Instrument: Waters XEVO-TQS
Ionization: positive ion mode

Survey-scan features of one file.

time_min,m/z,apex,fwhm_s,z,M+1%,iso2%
5.18,604.860,1.3e8,102,-,-,-
5.18,605.052,1.3e8,100,-,-,-
5.18,604.924,1.3e8,100,-,-,-
5.22,645.696,1.3e8,55,-,-,-
5.22,645.888,1.3e8,53,-,-,-
5.25,645.440,1.3e8,57,-,-,-
5.25,608.765,1.3e8,57,-,-,-
5.25,608.829,1.3e8,57,-,-,-
5.25,605.245,1.3e8,65,-,-,-
5.25,608.893,1.3e8,57,-,-,-
5.25,608.957,1.3e8,57,-,-,-
5.25,609.085,1.3e8,57,-,-,-
5.25,609.149,1.3e8,57,-,-,-
5.25,146.840,1.3e8,228,-,-,-
5.28,608.701,1.3e8,57,-,-,-
5.28,609.021,1.3e8,57,-,-,-
5.28,609.213,1.3e8,57,-,-,-
5.28,146.904,1.3e8,228,-,-,-
5.32,609.277,1.3e8,51,-,-,-
5.32,146.968,1.3e8,226,-,-,-
5.32,146.584,1.3e8,226,-,-,-
5.32,146.648,1.3e8,226,-,-,-
5.32,146.712,1.3e8,228,-,-,-
5.32,146.776,1.3e8,230,-,-,-
5.39,644.608,1.3e8,61,-,-,-
5.39,146.840,1.3e8,228,-,-,-
5.45,645.504,1.3e8,57,-,-,-
5.45,645.760,1.3e8,57,-,-,-
5.45,646.016,1.3e8,55,-,-,-
5.45,645.376,1.3e8,61,-,-,-
5.45,608.893,1.3e8,57,-,-,-
5.49,146.968,1.3e8,226,-,-,-
5.49,147.032,1.3e8,222,-,-,-
5.49,146.776,1.3e8,230,-,-,-
5.52,146.584,1.3e8,226,-,-,-
5.56,608.765,1.3e8,57,-,-,-
5.56,608.829,1.3e8,57,-,-,-
5.56,608.701,1.3e8,57,-,-,-
5.56,609.085,1.3e8,57,-,-,-
5.56,609.149,1.3e8,57,-,-,-
5.56,604.860,1.3e8,102,-,-,-
5.56,604.668,1.3e8,102,-,-,-
5.56,146.456,1.3e8,216,-,-,-
5.56,146.520,1.3e8,218,-,-,-
5.59,608.637,1.3e8,55,-,-,-
5.59,604.796,1.3e8,100,-,-,-
5.59,604.988,1.3e8,100,-,-,-
5.59,604.732,1.3e8,102,-,-,-
5.59,146.712,1.3e8,228,-,-,-
5.62,645.312,1.3e8,63,-,-,-
5.62,605.180,1.3e8,98,-,-,-
5.62,604.924,1.3e8,100,-,-,-
5.73,147.096,1.3e8,216,-,-,-
5.83,195.676,1.3e8,8,-,-,-
5.83,195.612,1.3e8,6,-,-,-
5.83,195.548,1.3e8,6,-,-,-
5.83,195.484,1.3e8,6,-,-,-
5.83,195.740,1.3e8,8,-,-,-
5.83,196.252,1.3e8,6,-,-,-
5.83,196.188,1.3e8,6,-,-,-
5.83,195.868,1.3e8,8,-,-,-
5.83,196.060,1.3e8,8,-,-,-
5.90,603.580,1.3e8,106,-,-,-
6.17,611.837,1.3e8,10,-,-,-
6.17,611.901,1.3e8,10,-,-,-
6.17,611.965,1.3e8,8,-,-,-
6.17,603.836,1.3e8,110,-,-,-
6.17,144.600,1.3e8,392,-,-,-
6.17,144.536,1.3e8,392,-,-,-
6.17,144.472,1.3e8,389,-,-,-
6.20,656.129,1.3e8,10,-,-,-
6.20,655.745,1.3e8,10,-,-,-
6.20,699.588,1.3e8,8,-,-,-
6.20,699.652,1.3e8,8,-,-,-
6.20,656.385,1.3e8,8,-,-,-
6.20,699.716,1.3e8,10,-,-,-
6.20,699.780,1.3e8,10,-,-,-
6.20,745.032,1.3e8,6,-,-,-
6.20,744.968,1.3e8,8,-,-,-
6.20,744.328,1.3e8,10,-,-,-
6.20,744.392,1.3e8,10,-,-,-
6.20,744.456,1.3e8,8,-,-,-
6.20,744.520,1.3e8,6,-,-,-
6.20,744.648,1.3e8,6,-,-,-
6.20,744.712,1.3e8,6,-,-,-
6.20,744.776,1.3e8,8,-,-,-
6.20,744.840,1.3e8,8,-,-,-
6.20,744.904,1.3e8,6,-,-,-
6.20,744.264,1.3e8,10,-,-,-
6.20,700.420,1.3e8,8,-,-,-
6.20,700.548,1.3e8,8,-,-,-
6.20,700.356,1.3e8,8,-,-,-
6.20,699.844,1.3e8,10,-,-,-
6.20,699.908,1.3e8,10,-,-,-
6.20,699.972,1.3e8,10,-,-,-
6.20,700.036,1.3e8,10,-,-,-
6.20,700.100,1.3e8,10,-,-,-
6.20,700.164,1.3e8,10,-,-,-
6.20,700.228,1.3e8,10,-,-,-
6.20,700.292,1.3e8,10,-,-,-
6.20,743.688,1.3e8,10,-,-,-
6.20,743.752,1.3e8,10,-,-,-
6.20,743.816,1.3e8,10,-,-,-
6.20,743.880,1.3e8,10,-,-,-
6.20,744.008,1.3e8,12,-,-,-
6.20,744.072,1.3e8,10,-,-,-
6.20,744.200,1.3e8,10,-,-,-
6.20,743.944,1.3e8,10,-,-,-
6.20,743.624,1.3e8,10,-,-,-
6.20,743.560,1.3e8,8,-,-,-
6.20,218.974,1.3e8,12,-,-,-
6.20,218.910,1.3e8,12,-,-,-
6.20,218.846,1.3e8,12,-,-,-
6.20,218.782,1.3e8,12,-,-,-
6.20,219.038,1.3e8,12,-,-,-
6.20,218.717,1.3e8,12,-,-,-
6.20,218.590,1.3e8,10,-,-,-
6.20,218.525,1.3e8,12,-,-,-
6.20,218.654,1.3e8,10,-,-,-
6.20,219.422,1.3e8,10,-,-,-
6.20,219.358,1.3e8,10,-,-,-
6.20,219.294,1.3e8,10,-,-,-
6.20,219.230,1.3e8,12,-,-,-
6.20,219.166,1.3e8,12,-,-,-
6.20,219.102,1.3e8,12,-,-,-
6.20,603.708,1.3e8,108,-,-,-
6.20,603.900,1.3e8,110,-,-,-
6.20,744.136,1.3e8,10,-,-,-
6.20,788.555,1.3e8,12,-,-,-
6.20,788.619,1.3e8,12,-,-,-
6.20,788.683,1.3e8,10,-,-,-
6.20,788.747,1.3e8,10,-,-,-
6.20,787.723,1.3e8,12,-,-,-
6.20,788.875,1.3e8,10,-,-,-
6.20,788.939,1.3e8,10,-,-,-
6.20,789.003,1.3e8,12,-,-,-
6.20,789.067,1.3e8,8,-,-,-
6.20,788.811,1.3e8,12,-,-,-
6.20,787.787,1.3e8,14,-,-,-
6.20,787.851,1.3e8,18,-,-,-
6.20,787.915,1.3e8,16,-,-,-
6.20,787.979,1.3e8,57,-,-,-
6.20,788.107,1.3e8,59,-,-,-
6.20,788.171,1.3e8,18,-,-,-
6.20,788.235,1.3e8,16,-,-,-
6.20,788.043,1.3e8,18,-,-,-
6.20,789.131,1.3e8,10,-,-,-
6.20,789.195,1.3e8,8,-,-,-
6.20,832.719,1.3e8,8,-,-,-
6.20,832.783,1.3e8,8,-,-,-
6.20,832.847,1.3e8,8,-,-,-
6.20,832.911,1.3e8,8,-,-,-
6.20,833.039,1.3e8,8,-,-,-
6.20,833.103,1.3e8,8,-,-,-
6.20,832.975,1.3e8,8,-,-,-
6.20,832.655,1.3e8,8,-,-,-
6.20,832.143,1.3e8,12,-,-,-
6.20,832.207,1.3e8,12,-,-,-
6.20,832.271,1.3e8,10,-,-,-
6.20,832.591,1.3e8,8,-,-,-
6.20,832.335,1.3e8,10,-,-,-
6.20,832.399,1.3e8,8,-,-,-
6.20,832.463,1.3e8,8,-,-,-
6.20,831.695,1.3e8,10,-,-,-
6.20,831.759,1.3e8,10,-,-,-
6.20,831.823,1.3e8,10,-,-,-
6.20,831.631,1.3e8,8,-,-,-
6.20,831.887,1.3e8,12,-,-,-
6.20,831.951,1.3e8,12,-,-,-
6.20,832.015,1.3e8,12,-,-,-
6.20,832.079,1.3e8,12,-,-,-
6.24,145.112,1.3e8,392,-,-,-
6.24,144.408,1.3e8,389,-,-,-
6.27,603.644,1.3e8,106,-,-,-
6.27,604.284,1.3e8,108,-,-,-
6.27,604.348,1.3e8,106,-,-,-
6.30,671.682,1.3e8,8,-,-,-
6.30,671.746,1.3e8,8,-,-,-
6.30,671.810,1.3e8,10,-,-,-
6.30,671.874,1.3e8,10,-,-,-
6.30,671.938,1.3e8,8,-,-,-
6.30,672.002,1.3e8,10,-,-,-
6.30,672.066,1.3e8,10,-,-,-
6.30,672.130,1.3e8,10,-,-,-
6.30,672.194,1.3e8,8,-,-,-
6.30,672.258,1.3e8,8,-,-,-
6.30,627.838,1.3e8,10,-,-,-
6.30,627.966,1.3e8,10,-,-,-
6.30,628.030,1.3e8,10,-,-,-
6.30,628.094,1.3e8,10,-,-,-
6.30,715.717,1.3e8,8,-,-,-
6.30,715.781,1.3e8,10,-,-,-
6.30,715.845,1.3e8,10,-,-,-
6.30,715.909,1.3e8,10,-,-,-
6.30,715.973,1.3e8,10,-,-,-
6.30,716.037,1.3e8,10,-,-,-
6.30,716.165,1.3e8,10,-,-,-
6.30,716.229,1.3e8,10,-,-,-
6.30,716.293,1.3e8,8,-,-,-
6.30,716.101,1.3e8,10,-,-,-
